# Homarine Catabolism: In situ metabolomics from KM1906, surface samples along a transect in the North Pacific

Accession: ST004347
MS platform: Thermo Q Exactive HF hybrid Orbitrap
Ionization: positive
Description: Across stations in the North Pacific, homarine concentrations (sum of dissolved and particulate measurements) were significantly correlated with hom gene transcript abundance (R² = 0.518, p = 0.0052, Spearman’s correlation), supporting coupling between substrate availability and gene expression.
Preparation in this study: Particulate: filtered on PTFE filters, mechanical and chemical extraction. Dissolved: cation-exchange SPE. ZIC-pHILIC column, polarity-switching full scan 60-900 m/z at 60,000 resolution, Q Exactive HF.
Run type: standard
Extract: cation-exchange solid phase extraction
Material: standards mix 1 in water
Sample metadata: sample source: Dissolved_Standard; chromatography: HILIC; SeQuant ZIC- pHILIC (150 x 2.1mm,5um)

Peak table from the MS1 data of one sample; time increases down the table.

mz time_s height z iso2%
76.040 309 1.0e5 - -
158.030 309 8.3e4 - -
413.052 309 2.5e4 - -
137.052 309 4.2e4 - -
111.056 309 2.4e4 - -
228.122 310 8.7e4 - -
155.093 310 8.5e4 - -
202.166 310 4.6e4 - -
116.127 310 4.2e4 - -
116.053 310 3.8e4 - -
134.064 312 2.7e4 - -
97.085 313 4.3e4 - -
65.027 313 2.7e4 - -
116.073 314 6.1e4 - -
152.022 314 5.0e4 - -
149.060 314 3.1e4 - -
86.072 314 1.8e4 - -
84.058 315 3.6e4 - -
66.035 316 3.5e4 - -
117.111 316 3.4e4 - -
451.401 317 5.8e4 - -
396.917 317 2.6e4 - -
114.384 318 4.3e4 - -
198.128 321 2.2e4 - -
191.048 321 2.1e4 - -
343.155 321 1.8e4 - -
219.048 322 2.6e4 - -
332.186 322 2.6e4 - -
355.935 322 1.8e4 - -
209.013 322 2.5e4 - -
344.076 322 2.5e4 - -
413.052 322 1.9e4 - -
141.114 323 8.8e4 - -
84.058 323 3.2e4 - -
164.136 323 2.8e4 - -
387.117 323 2.7e4 - -
198.011 323 2.4e4 - -
318.301 323 1.9e4 - -
133.064 323 1.7e4 - -
210.058 324 5.7e4 - -
96.056 324 4.2e4 - -
236.113 324 3.2e4 - -
110.072 324 2.8e4 - -
111.056 324 2.7e4 - -
226.054 324 2.6e4 - -
168.158 324 2.1e4 - -
246.243 324 2.0e4 - -
70.041 324 1.7e4 - -
123.055 325 4.5e4 - -
107.061 325 4.4e4 - -
69.045 325 3.5e4 - -
120.056 325 3.4e4 - -
84.081 325 2.6e4 - -
73.040 325 2.2e4 - -
314.147 325 2.1e4 - -
85.052 325 2.1e4 - -
160.133 325 1.9e4 - -
97.051 325 1.8e4 - -
240.171 325 1.7e4 - -
172.133 325 1.7e4 - -
96.045 326 4.5e4 - -
106.066 326 2.6e4 - -
230.085 326 2.0e4 - -
141.984 327 2.0e4 - -
536.166 328 2.8e4 - -
151.097 328 2.4e4 - -
227.275 328 2.3e4 - -
208.181 328 1.8e4 - -
71.069 329 2.6e4 - -
168.946 329 2.3e4 - -
417.051 329 1.7e4 - -
243.207 330 2.1e4 - -
173.081 331 1.9e4 - -
134.118 332 2.7e4 - -
157.170 332 2.4e4 - -
243.055 332 1.8e4 - -
520.356 333 6.2e4 - -
413.052 333 2.3e4 - -
113.071 333 1.7e4 - -
492.324 334 6.4e4 - -
318.028 334 4.2e4 - -
438.379 334 2.1e4 - -
189.149 334 2.0e4 - -
473.113 334 1.9e4 - -
170.154 334 1.9e4 - -
156.991 334 1.8e4 - -
174.113 334 1.7e4 - -
141.113 334 7.8e4 - -
212.033 334 2.7e4 - -
227.279 334 2.7e4 - -
340.349 334 2.0e4 - -
88.022 334 1.7e4 - -
158.137 336 3.3e4 - -
155.118 336 2.4e4 - -
199.054 336 2.0e4 - -
216.095 337 3.1e4 - -
97.992 337 2.4e4 - -
199.169 337 2.4e4 - -
123.041 337 2.4e4 - -
109.102 337 2.4e4 - -
